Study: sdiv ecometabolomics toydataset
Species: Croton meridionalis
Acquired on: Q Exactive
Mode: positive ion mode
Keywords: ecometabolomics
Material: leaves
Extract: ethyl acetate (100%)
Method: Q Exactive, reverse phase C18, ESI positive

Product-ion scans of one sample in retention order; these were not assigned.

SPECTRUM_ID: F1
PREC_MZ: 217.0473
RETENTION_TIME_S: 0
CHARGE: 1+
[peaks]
157.0110:100
84.9605:50
217.0471:37
61.0116:34
174.9848:32
79.0220:22
156.9747:10
193.9791:6
$$$$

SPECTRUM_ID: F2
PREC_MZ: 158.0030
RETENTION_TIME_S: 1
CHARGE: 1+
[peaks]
125.0028:100
106.9924:53
97.0082:34
78.9978:22
63.0031:4
111.9687:2
$$$$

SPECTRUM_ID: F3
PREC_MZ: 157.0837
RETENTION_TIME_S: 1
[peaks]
79.0221:100
157.0838:34
61.0116:13
53.9401:7
126.9558:7
116.0057:4
63.9987:4
144.9665:3
133.9501:3
70.9427:2
151.9609:2
$$$$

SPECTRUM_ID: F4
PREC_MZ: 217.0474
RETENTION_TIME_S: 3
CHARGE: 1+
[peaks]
157.0111:100
84.9604:70
217.0473:55
174.9851:51
61.0115:34
79.0220:34
156.9742:11
193.9791:8
212.1812:6
74.9624:5
158.0649:5
61.9472:4
62.9968:4
$$$$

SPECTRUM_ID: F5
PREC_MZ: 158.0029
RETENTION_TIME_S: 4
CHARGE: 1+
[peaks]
125.0028:100
106.9924:52
97.0082:34
78.9978:22
63.0031:3
$$$$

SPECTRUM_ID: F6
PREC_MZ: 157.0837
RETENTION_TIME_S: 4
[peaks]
79.0220:100
157.0838:38
61.0117:13
53.9401:8
126.9554:6
116.0057:5
63.9986:4
97.0083:3
144.9662:2
133.9501:2
$$$$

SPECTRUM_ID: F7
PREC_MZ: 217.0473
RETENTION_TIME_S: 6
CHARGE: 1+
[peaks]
157.0112:100
217.0477:68
61.0116:58
174.9851:54
84.9605:47
79.0221:31
156.9750:7
$$$$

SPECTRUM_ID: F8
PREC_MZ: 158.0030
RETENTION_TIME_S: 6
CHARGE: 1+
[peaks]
125.0027:100
106.9924:49
97.0081:34
78.9978:22
63.0030:3
111.9687:2
$$$$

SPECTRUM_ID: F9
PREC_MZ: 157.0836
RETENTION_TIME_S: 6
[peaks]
79.0220:100
157.0836:31
61.0116:13
116.0056:7
53.9400:7
126.9556:5
144.9657:3
133.9496:3
63.9987:3
$$$$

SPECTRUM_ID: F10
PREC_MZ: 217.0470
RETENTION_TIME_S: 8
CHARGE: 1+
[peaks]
157.0111:100
84.9604:61
217.0472:51
174.9845:50
61.0115:45
79.0218:23
156.9746:10
211.9899:9
139.0002:6
173.1940:4
79.0510:4
$$$$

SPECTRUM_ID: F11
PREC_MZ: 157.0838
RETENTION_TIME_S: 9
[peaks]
79.0220:100
157.0836:34
61.0116:15
116.0056:7
53.9400:6
126.9556:6
144.9660:4
63.9986:3
86.0971:2
151.9609:2
107.0005:2
133.9502:2
$$$$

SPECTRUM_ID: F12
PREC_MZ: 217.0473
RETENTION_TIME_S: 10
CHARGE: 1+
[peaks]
157.0110:100
84.9603:57
217.0465:46
61.0116:44
174.9848:38
79.0217:22
193.9785:9
211.9908:6
139.0009:5
138.9623:5
199.0045:4
206.9659:4
66.0545:3
$$$$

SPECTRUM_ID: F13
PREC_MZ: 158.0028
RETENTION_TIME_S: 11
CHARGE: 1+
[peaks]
125.0029:100
106.9925:51
97.0083:36
78.9979:23
63.0031:3
111.9689:2
$$$$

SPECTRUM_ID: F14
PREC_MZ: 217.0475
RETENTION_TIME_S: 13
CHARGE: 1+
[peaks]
84.9603:100
157.0107:95
217.0474:48
174.9848:38
61.0115:25
79.0219:16
156.9747:8
102.9707:6
206.9653:6
193.9794:5
139.0001:5
188.9553:5
211.9909:4
101.8940:4
71.0840:4
73.9052:4
$$$$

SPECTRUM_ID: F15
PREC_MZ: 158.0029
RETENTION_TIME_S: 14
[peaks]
125.0027:100
106.9923:49
97.0081:34
78.9977:22
63.0030:3
$$$$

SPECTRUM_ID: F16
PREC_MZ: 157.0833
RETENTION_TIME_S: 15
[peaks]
79.0220:100
116.0056:18
107.0004:10
63.9986:4
86.0042:2
$$$$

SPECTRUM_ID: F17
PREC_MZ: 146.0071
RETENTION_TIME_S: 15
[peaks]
116.0057:100
107.0005:27
86.0043:23
76.9990:9
125.0108:9
95.0095:7
62.0195:7
79.0220:6
124.9899:4
134.9201:3
108.9956:2
64.0153:2
97.9948:2
123.9919:2
$$$$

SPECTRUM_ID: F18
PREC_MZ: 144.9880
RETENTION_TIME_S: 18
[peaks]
62.0194:100
123.9918:60
79.0220:59
134.9200:58
114.9866:47
116.9097:10
61.0116:8
90.9484:5
72.9379:4
70.9587:4
63.9987:4
71.9302:3
115.9820:2
63.0228:2
$$$$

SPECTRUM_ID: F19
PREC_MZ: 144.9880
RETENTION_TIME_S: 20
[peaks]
62.0194:100
123.9917:68
79.0220:61
134.9199:55
114.9866:51
116.9095:9
61.0116:8
72.9380:5
71.9302:4
70.9587:4
90.9485:4
63.9987:4
89.9407:2
105.9817:2
115.9820:2
135.9281:2
$$$$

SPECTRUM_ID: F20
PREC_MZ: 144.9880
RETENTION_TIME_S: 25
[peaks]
62.0194:100
123.9917:64
79.0220:59
134.9200:52
114.9866:49
116.9097:10
61.0117:9
90.9482:4
70.9588:4
63.9987:4
72.9379:4
71.9303:3
105.9809:3
115.9820:2
89.9408:2
$$$$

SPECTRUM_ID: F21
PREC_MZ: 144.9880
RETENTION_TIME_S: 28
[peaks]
62.0194:100
123.9917:64
79.0220:63
134.9200:57
114.9866:40
116.9096:10
61.0116:7
63.9987:5
72.9380:4
70.9587:4
90.9485:4
71.9302:3
105.9815:2
$$$$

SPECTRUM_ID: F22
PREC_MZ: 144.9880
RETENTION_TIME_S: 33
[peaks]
62.0195:100
123.9918:65
79.0220:61
134.9200:59
114.9866:45
116.9096:11
61.0116:7
72.9380:5
90.9485:5
70.9587:4
71.9303:4
63.9986:4
105.9816:3
135.9281:2
$$$$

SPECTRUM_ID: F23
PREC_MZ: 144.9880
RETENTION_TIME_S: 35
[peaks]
62.0194:100
123.9917:64
79.0220:59
134.9200:54
114.9865:43
116.9096:10
61.0116:9
72.9380:5
70.9588:5
63.9986:4
71.9303:3
90.9484:3
105.9817:2
$$$$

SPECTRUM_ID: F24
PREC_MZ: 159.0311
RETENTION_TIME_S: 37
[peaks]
79.0221:100
81.0178:99
117.0033:10
118.0019:7
116.0058:6
65.9945:4
63.9987:4
107.9985:3
108.9967:2
107.0004:2
86.0042:2
61.0116:2
$$$$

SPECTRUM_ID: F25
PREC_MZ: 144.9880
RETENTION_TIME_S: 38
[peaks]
62.0194:100
123.9918:63
79.0220:61
134.9200:53
114.9866:43
116.9097:9
61.0117:8
90.9485:4
70.9589:4
71.9302:4
72.9378:4
63.9987:2
135.9281:2
$$$$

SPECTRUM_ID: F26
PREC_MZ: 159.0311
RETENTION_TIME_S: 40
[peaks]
79.0220:100
81.0178:100
117.0034:15
118.0020:10
116.0056:5
63.9987:5
65.9945:4
107.9983:3
86.0043:3
108.9969:3
107.0004:2
63.0074:2
61.0117:2
126.0081:2
$$$$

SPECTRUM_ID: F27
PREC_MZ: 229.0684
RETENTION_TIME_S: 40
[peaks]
229.0685:100
79.0221:72
61.0116:61
167.0033:54
150.9516:51
168.9988:34
184.9653:28
198.9626:27
168.9619:25
139.0092:21
141.0053:7
84.9605:6
122.9948:6
193.9702:5
148.9932:5
187.0113:5
120.9986:5
61.9101:4
225.9001:4
$$$$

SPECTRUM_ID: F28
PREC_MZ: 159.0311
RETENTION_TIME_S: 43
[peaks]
79.0221:100
81.0178:96
117.0035:19
118.0020:12
116.0057:9
107.9983:5
63.9987:4
108.9969:4
65.9945:4
61.0116:3
86.0044:3
63.0075:2
107.0005:2
$$$$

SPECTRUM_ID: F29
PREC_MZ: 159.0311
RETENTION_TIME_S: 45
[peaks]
79.0220:100
81.0178:99
117.0034:20
99.0639:15
118.0020:15
116.0057:9
107.9983:7
98.0607:7
108.9968:4
63.9987:4
65.9945:4
107.0006:3
86.0043:3
61.0116:3
87.0023:3
55.9355:2
63.0075:2
128.9510:2
$$$$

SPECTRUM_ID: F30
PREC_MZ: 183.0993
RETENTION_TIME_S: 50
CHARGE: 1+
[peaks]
183.0993:100
98.9848:30
84.9606:10
113.9639:9
127.0156:6
154.9472:3
164.9695:2
155.0466:2
116.0055:2
72.9379:2
99.0448:1
159.9687:1
$$$$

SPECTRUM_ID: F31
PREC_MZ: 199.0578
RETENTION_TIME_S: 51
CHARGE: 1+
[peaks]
199.0579:100
175.0452:52
157.0352:28
133.0352:15
79.0216:6
84.9604:5
182.9044:3
$$$$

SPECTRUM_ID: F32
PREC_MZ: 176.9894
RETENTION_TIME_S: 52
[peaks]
116.0057:100
117.0034:75
98.9760:65
116.9865:32
107.0005:24
107.9982:20
86.0043:14
126.0088:11
125.0108:11
134.9965:8
56.9658:6
108.9951:6
76.9991:5
148.9560:5
132.9610:4
79.0219:4
147.0053:4
97.9951:3
95.0097:3
$$$$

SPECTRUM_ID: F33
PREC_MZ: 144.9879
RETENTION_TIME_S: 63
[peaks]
62.0194:100
123.9916:69
79.0220:63
134.9199:52
114.9865:50
122.0195:10
121.9664:9
116.9095:9
61.0116:8
90.9483:5
100.0764:5
63.9987:4
72.9379:4
70.9587:4
71.9302:4
115.9818:3
62.9300:2
$$$$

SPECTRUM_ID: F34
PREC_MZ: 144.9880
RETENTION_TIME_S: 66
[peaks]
62.0194:100
123.9917:67
79.0220:66
134.9199:55
114.9865:50
122.0195:15
121.9664:14
116.9096:10
61.0116:8
63.9986:5
90.9482:5
70.9587:5
100.0762:4
62.9300:4
72.9379:4
71.9302:3
105.9812:3
115.9819:2
137.9434:2
135.9280:2
$$$$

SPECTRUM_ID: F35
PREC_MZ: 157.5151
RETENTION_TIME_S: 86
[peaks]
116.0057:100
79.0220:43
107.0004:26
86.0043:14
125.0026:10
125.0110:10
106.9925:8
76.9989:6
95.0095:5
97.0082:3
78.9978:3
97.9949:2
$$$$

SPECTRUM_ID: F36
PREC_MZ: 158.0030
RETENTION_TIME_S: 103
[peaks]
116.0056:100
125.0027:75
106.9924:37
107.0004:33
97.0081:26
78.9977:16
117.0032:15
86.0043:15
76.9989:6
79.0219:6
95.0094:5
108.9954:5
107.9980:4
80.0252:3
56.9657:3
97.9949:2
$$$$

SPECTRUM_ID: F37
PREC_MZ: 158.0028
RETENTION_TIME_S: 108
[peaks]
116.0054:100
125.0026:91
106.9923:48
97.0080:33
107.0003:32
78.9977:20
86.0042:14
117.0031:14
79.0219:7
76.9988:6
95.0093:5
107.9978:4
108.9953:4
80.0253:3
63.0030:3
56.9656:3
97.9948:2
$$$$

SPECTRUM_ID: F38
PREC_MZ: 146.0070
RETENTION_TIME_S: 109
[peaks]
116.0055:100
107.0004:24
86.0042:17
125.0107:12
95.0094:7
76.9990:5
79.0219:3
108.9950:3
56.9658:3
$$$$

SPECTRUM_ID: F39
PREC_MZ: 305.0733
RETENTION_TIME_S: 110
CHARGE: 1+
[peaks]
245.0699:100
227.0592:58
263.0805:52
305.0736:17
209.0487:12
171.0331:11
189.0437:7
153.0229:3
105.0343:2
$$$$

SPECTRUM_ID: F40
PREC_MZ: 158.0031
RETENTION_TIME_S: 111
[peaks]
125.0028:100
116.0057:74
106.9924:48
97.0082:37
107.0004:23
78.9978:21
86.0043:13
117.0032:11
79.0220:7
76.9989:4
95.0094:4
80.0253:4
108.9952:3
63.0030:3
56.9658:3
107.9978:2
$$$$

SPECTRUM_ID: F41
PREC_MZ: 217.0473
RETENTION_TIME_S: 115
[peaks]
157.0111:100
61.0116:23
174.9850:10
79.0220:6
139.0004:5
199.0037:3
$$$$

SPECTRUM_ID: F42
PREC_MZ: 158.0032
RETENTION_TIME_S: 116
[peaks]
125.0025:100
116.0054:77
106.9922:53
97.0080:38
78.9976:23
107.0001:22
86.0041:13
117.0029:10
79.0219:5
76.9988:4
108.9951:4
107.9980:4
63.0029:3
95.0093:3
56.9656:3
80.0252:2
97.9946:2
$$$$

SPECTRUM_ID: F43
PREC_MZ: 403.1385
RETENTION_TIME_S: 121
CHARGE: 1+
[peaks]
403.1377:100
325.1066:23
279.1006:23
371.1120:21
307.0965:19
353.1017:18
171.0802:18
129.0698:17
217.0841:16
205.1011:16
251.1068:15
261.0902:14
143.0854:14
335.0909:14
233.0957:13
245.0784:13
167.0854:13
155.0853:12
343.1174:12
199.0752:12
213.0902:12
297.1122:11
$$$$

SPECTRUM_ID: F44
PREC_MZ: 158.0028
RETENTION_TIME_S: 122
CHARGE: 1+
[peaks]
125.0025:100
116.0054:72
106.9922:54
97.0080:36
78.9977:23
107.0002:23
86.0041:12
117.0030:8
76.9988:4
79.0218:4
63.0029:4
95.0093:4
56.9657:3
107.9978:3
108.9952:3
80.0252:3
$$$$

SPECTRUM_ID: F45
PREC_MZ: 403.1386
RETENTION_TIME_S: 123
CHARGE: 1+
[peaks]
403.1371:100
279.1016:24
371.1128:24
205.1013:23
129.0700:22
233.0967:22
251.1066:22
325.1061:19
353.1017:18
143.0856:18
249.0906:17
91.0547:17
343.1173:17
307.0960:17
261.0911:16
155.0854:15
217.0842:14
193.1008:13
171.0803:13
223.1110:13
167.0855:13
157.0650:13
$$$$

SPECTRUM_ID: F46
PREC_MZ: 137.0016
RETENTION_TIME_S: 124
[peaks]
116.0054:100
86.0042:46
107.0003:36
95.0093:15
76.9989:15
125.0106:8
56.9657:4
108.9952:4
79.0219:4
97.9947:3
67.9935:2
$$$$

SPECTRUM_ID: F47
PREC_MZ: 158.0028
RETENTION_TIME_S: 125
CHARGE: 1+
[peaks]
125.0026:100
116.0055:57
106.9923:47
97.0080:34
78.9977:21
107.0003:18
86.0042:8
117.0031:8
79.0219:4
56.9657:3
76.9988:3
95.0093:2
108.9956:2
63.0029:2
107.9982:2
$$$$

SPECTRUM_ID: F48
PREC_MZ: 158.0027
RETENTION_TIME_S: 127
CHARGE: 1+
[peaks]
125.0026:100
116.0054:54
106.9923:54
97.0080:35
78.9977:22
107.0002:17
86.0041:10
117.0031:7
76.9988:3
79.0219:3
63.0029:3
95.0092:3
56.9657:3
107.9981:2
$$$$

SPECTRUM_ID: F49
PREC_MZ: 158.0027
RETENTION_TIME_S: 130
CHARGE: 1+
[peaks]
125.0026:100
106.9922:59
116.0054:50
97.0080:35
78.9977:26
107.0002:18
86.0041:9
117.0031:7
63.0029:4
56.9657:3
79.0218:3
70.9813:3
107.9981:3
76.9987:2
108.9955:2
95.0092:2
$$$$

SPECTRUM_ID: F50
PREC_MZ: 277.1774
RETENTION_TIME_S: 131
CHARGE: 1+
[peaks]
277.1768:100
84.9603:12
234.9617:10
216.9504:7
79.0216:3
235.9513:2
56.9654:1
102.9705:1
61.0114:1
105.0708:1
145.1001:1
206.9660:1
188.9555:1
118.0351:1
128.9189:1
245.9859:1
193.0466:1
$$$$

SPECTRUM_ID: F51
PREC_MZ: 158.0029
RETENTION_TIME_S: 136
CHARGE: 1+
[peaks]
125.0027:100
106.9923:59
116.0055:41
97.0081:37
78.9977:26
107.0002:12
117.0033:6
86.0042:5
63.0030:4
56.9657:3
79.0218:3
98.9759:2
70.9812:2
$$$$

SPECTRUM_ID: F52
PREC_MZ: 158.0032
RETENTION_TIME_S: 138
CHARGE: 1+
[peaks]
125.0029:100
106.9926:56
116.0057:36
97.0082:34
78.9979:22
107.0003:10
86.0043:7
117.0034:5
56.9658:3
63.0031:3
95.0096:3
70.9814:3
79.0219:2
60.9874:2
$$$$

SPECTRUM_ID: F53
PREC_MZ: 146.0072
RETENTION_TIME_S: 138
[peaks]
116.0057:100
107.0005:33
86.0043:24
125.0109:12
56.9658:11
95.0095:9
84.9604:8
76.9990:8
79.0221:6
118.9678:6
70.9815:6
122.0197:4
55.9355:3
97.9952:3
108.9955:2
128.0196:2
90.9485:2
123.0229:2
$$$$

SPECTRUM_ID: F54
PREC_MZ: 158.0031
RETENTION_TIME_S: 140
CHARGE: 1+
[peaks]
125.0027:100
106.9925:58
97.0081:36
116.0056:32
78.9978:24
107.0003:10
86.0043:5
63.0030:4
117.0032:4
56.9658:3
$$$$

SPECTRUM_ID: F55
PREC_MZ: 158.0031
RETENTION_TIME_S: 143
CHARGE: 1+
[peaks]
125.0028:100
106.9926:55
97.0082:34
116.0056:31
78.9978:23
107.0004:10
86.0042:5
117.0032:4
63.0030:4
56.9658:3
70.9813:2
$$$$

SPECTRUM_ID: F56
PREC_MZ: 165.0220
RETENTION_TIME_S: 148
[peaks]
163.0390:100
84.9604:38
134.9787:27
56.9657:21
70.9813:20
152.9893:19
137.0118:19
133.0284:9
155.0223:8
88.9917:7
135.0442:5
86.9564:5
144.0255:5
95.0497:4
119.0015:3
102.9705:3
135.0337:3
86.9645:3
165.0215:3
147.1167:2
105.0705:2
74.9761:2
$$$$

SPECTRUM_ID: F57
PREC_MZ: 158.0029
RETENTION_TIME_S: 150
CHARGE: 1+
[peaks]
125.0026:100
106.9924:53
97.0081:33
116.0055:24
78.9977:23
70.9812:9
107.0003:8
56.9657:8
86.0041:5
63.0030:3
117.0031:3
144.0255:3
88.9915:3
76.9989:2
$$$$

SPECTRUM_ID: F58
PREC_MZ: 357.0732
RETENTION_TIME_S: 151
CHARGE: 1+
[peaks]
105.0338:100
357.0730:23
139.0388:14
84.9603:10
279.0173:9
297.0274:8
95.0496:5
111.0443:4
157.0048:4
70.9812:3
129.0099:2
175.0161:2
$$$$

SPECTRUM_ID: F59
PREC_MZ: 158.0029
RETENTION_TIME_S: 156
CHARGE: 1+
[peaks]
125.0026:100
106.9924:54
97.0081:34
116.0055:26
78.9977:23
107.0002:7
70.9813:6
56.9657:5
86.0042:4
63.0030:4
117.0033:4
$$$$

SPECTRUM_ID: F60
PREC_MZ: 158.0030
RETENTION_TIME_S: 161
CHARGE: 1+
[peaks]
125.0028:100
106.9925:57
97.0082:37
116.0056:23
78.9978:22
63.0030:4
56.9658:4
70.9813:4
86.0042:4
117.0031:3
60.9873:2
$$$$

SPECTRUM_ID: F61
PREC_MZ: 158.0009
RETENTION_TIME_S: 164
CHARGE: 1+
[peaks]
125.0016:100
106.9915:56
97.0072:35
78.9970:23
116.0045:20
56.9652:4
70.9806:4
86.0034:3
63.0024:3
117.0020:2
$$$$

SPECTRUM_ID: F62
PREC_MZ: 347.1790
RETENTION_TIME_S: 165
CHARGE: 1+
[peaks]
347.1785:100
286.9282:23
259.1272:15
215.1038:12
177.0863:8
315.1526:8
268.9182:7
157.0992:7
145.0992:6
241.1194:6
227.1403:5
173.0939:5
199.1092:4
105.0691:4
258.9344:3
203.1024:3
255.1353:3
133.0614:3
229.1200:3
231.1331:3
69.0333:3
187.1095:3
$$$$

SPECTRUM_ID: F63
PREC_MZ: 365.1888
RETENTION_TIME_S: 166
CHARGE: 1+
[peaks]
365.1915:100
245.1117:47
277.1371:30
333.1642:10
241.0732:9
249.1074:8
251.1237:8
207.0972:8
161.0563:7
177.0872:4
217.1182:4
278.1463:4
315.1521:4
205.0820:3
319.1496:3
347.1466:3
233.1125:3
105.0328:3
259.0838:3
347.1834:3
79.0209:2
195.0256:2
$$$$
